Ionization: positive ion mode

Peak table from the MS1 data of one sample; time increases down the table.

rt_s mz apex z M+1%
1030 674.653 4.7e1 - -
1030 649.646 4.0e1 - -
1030 663.677 3.7e1 - -
1030 355.286 3.4e1 - -
1030 427.293 3.3e1 - -
1030 572.509 3.3e1 - -
1030 555.555 2.7e1 - -
1030 541.555 2.5e1 - -
1030 385.294 1.7e1 - -
1030 173.079 1.5e1 - -
1030 259.156 1.2e1 - -
1031 638.667 4.6e1 - -
1031 539.530 2.8e1 - -
1031 587.539 2.1e1 - -
1031 462.857 1.3e1 - -
1031 809.869 1.0e1 - -
1032 644.617 4.6e1 - -
1032 692.699 4.3e1 - -
1032 229.142 3.6e1 - -
1032 569.584 2.7e1 - -
1032 521.486 1.7e1 - -
1032 593.581 4.5e1 - -
1032 672.645 4.3e1 - -
1032 704.702 3.7e1 - -
1032 531.389 3.4e1 - -
1032 532.491 2.6e1 - -
1032 494.463 2.6e1 - -
1032 712.669 1.9e1 - -
1032 102.093 1.9e1 - -
1032 694.724 1.9e1 - -
1032 257.141 1.7e1 - -
1033 619.449 3.3e1 - -
1033 567.573 3.0e1 - -
1033 444.343 2.4e1 - -
1033 802.784 2.4e1 - -
1033 496.498 2.2e1 - -
1033 702.859 2.1e1 - -
1033 124.086 1.3e1 - -
1033 579.568 3.8e1 - -
1033 368.389 2.8e1 - -
1033 734.773 2.3e1 - -
1033 326.881 2.2e1 - -
1033 556.579 2.2e1 - -
1033 689.676 2.0e1 - -
1033 506.473 1.8e1 - -
1033 742.723 1.1e1 - -
1034 401.939 4.7e1 - -
1034 215.126 2.9e1 - -
1034 607.433 2.5e1 - -
1034 741.874 2.4e1 - -
1034 554.440 1.7e1 - -
1034 612.642 2.1e1 - -
1034 509.490 1.3e1 - -
1035 630.603 5.0e1 - -
1035 548.517 4.2e1 - -
1035 652.671 4.1e1 1 45
1035 637.647 3.6e1 - -
1035 534.503 3.3e1 - -
1035 545.475 2.0e1 - -
1035 488.365 1.8e1 - -
1035 454.436 1.2e1 - -
1035 273.168 5.2e1 - -
1035 616.586 5.1e1 - -
1035 355.285 4.6e1 1 36
1035 607.598 4.5e1 - -
1035 588.554 4.1e1 - -
1035 700.673 4.0e1 - -
1035 575.542 3.7e1 - -
1035 422.344 3.4e1 - -
1035 546.500 3.2e1 - -
1035 666.679 3.2e1 - -
1035 520.482 3.0e1 - -
1035 665.664 3.0e1 - -
1035 521.493 2.0e1 - -
1035 1104.725 1.7e1 - -
1035 666.814 1.5e1 - -
1035 149.025 1.2e1 - -
1036 674.648 4.4e1 - -
1036 609.609 4.0e1 - -
1036 642.599 3.4e1 - -
1036 628.569 3.1e1 - -
1036 706.717 2.8e1 - -
1036 680.489 1.5e1 - -
1036 694.503 5.0e1 - -
1036 605.898 3.7e1 - -
1036 522.500 3.2e1 - -
1036 537.527 2.4e1 - -
1036 726.701 2.3e1 - -
1036 558.492 2.2e1 - -
1036 444.337 2.2e1 - -
1036 559.497 2.2e1 - -
1036 533.476 1.9e1 - -
1036 508.937 1.8e1 - -
1037 355.280 4.6e1 - -
1037 630.589 4.3e1 - -
1037 690.683 3.6e1 - -
1037 714.680 2.4e1 - -
1037 197.981 2.1e1 - -
1037 748.526 1.7e1 - -
1037 527.531 1.5e1 - -
1037 136.023 1.2e1 - -
1037 487.367 5.3e1 - -
1037 510.505 3.6e1 1 39
1037 565.546 3.3e1 - -
1037 734.790 2.9e1 - -
1037 586.532 2.6e1 1 50
1037 598.620 2.2e1 - -
1037 654.602 2.0e1 - -
1037 682.638 1.8e1 - -
1037 719.727 1.8e1 - -
1038 469.928 4.8e1 - -
1038 566.881 3.2e1 - -
1038 186.150 2.4e1 - -
1038 732.735 1.8e1 - -
1038 720.728 1.8e1 - -
1038 641.588 1.4e1 - -
1038 534.497 3.1e1 - -
1038 673.886 2.8e1 - -
1038 687.459 2.7e1 - -
1038 603.562 2.1e1 - -
1038 102.092 1.9e1 - -
1038 608.435 1.3e1 - -
1038 717.713 1.2e1 - -
1038 559.386 1.0e1 - -
1039 548.521 5.0e1 - -
1039 554.560 4.7e1 - -
1039 595.589 4.4e1 - -
1039 631.607 3.3e1 - -
1039 663.647 3.0e1 - -
1039 634.873 2.3e1 - -
1039 679.699 2.3e1 - -
1039 482.472 1.9e1 - -
1039 838.837 1.6e1 - -
1039 540.553 4.5e1 - -
1039 526.531 3.8e1 - -
1039 619.597 3.7e1 - -
1039 704.703 3.1e1 - -
1039 519.464 1.9e1 - -
1040 638.657 4.5e1 - -
1040 588.548 4.1e1 - -
1040 652.673 3.8e1 - -
1040 649.654 3.2e1 - -
1040 182.191 3.0e1 - -
1040 741.883 2.3e1 - -
1040 659.619 2.2e1 - -
1040 666.822 2.0e1 - -
1040 124.086 1.1e1 - -
1040 676.677 4.5e1 - -
1040 536.523 4.4e1 - -
1040 635.633 4.3e1 - -
1040 688.681 3.8e1 1 63
1040 607.607 3.2e1 - -
1040 555.573 2.2e1 - -
1040 505.448 1.5e1 - -
1040 667.699 1.4e1 - -
1041 512.519 3.1e1 - -
1041 675.652 2.5e1 - -
1041 570.601 2.1e1 - -
1041 506.471 1.8e1 - -
1041 509.487 1.4e1 - -
1041 674.660 5.0e1 - -
1041 658.620 3.7e1 - -
1041 531.397 3.3e1 - -
1041 535.493 2.1e1 - -
1041 484.487 1.8e1 - -
1042 690.693 4.3e1 - -
1042 692.712 4.2e1 - -
1042 548.507 3.7e1 - -
1042 522.496 3.0e1 - -
1042 605.907 2.6e1 - -
1042 702.877 2.4e1 - -
1042 427.308 2.1e1 - -
1042 545.486 2.0e1 - -
1042 720.744 1.3e1 - -
1042 637.410 1.2e1 - -
1042 566.894 3.3e1 - -
1042 496.478 2.6e1 - -
1042 712.693 2.0e1 - -
1042 673.646 2.0e1 - -
1042 569.848 1.4e1 - -
1043 623.645 3.1e1 - -
1043 537.911 2.9e1 - -
1043 577.556 2.6e1 - -
1043 680.695 2.5e1 - -
1043 547.490 2.3e1 - -
1043 492.465 1.6e1 - -
1043 685.668 1.5e1 - -
1043 579.565 3.4e1 - -
1043 645.608 3.2e1 - -
1043 634.872 3.0e1 - -
1043 717.719 1.6e1 - -
1044 823.543 3.7e1 - -
1044 656.619 3.1e1 - -
1044 440.944 1.6e1 - -
1044 501.869 1.3e1 - -
1044 698.217 3.5e1 - -
1044 146.984 3.2e1 - -
1044 675.664 2.6e1 - -
1044 686.203 2.4e1 - -
1044 217.107 2.1e1 - -
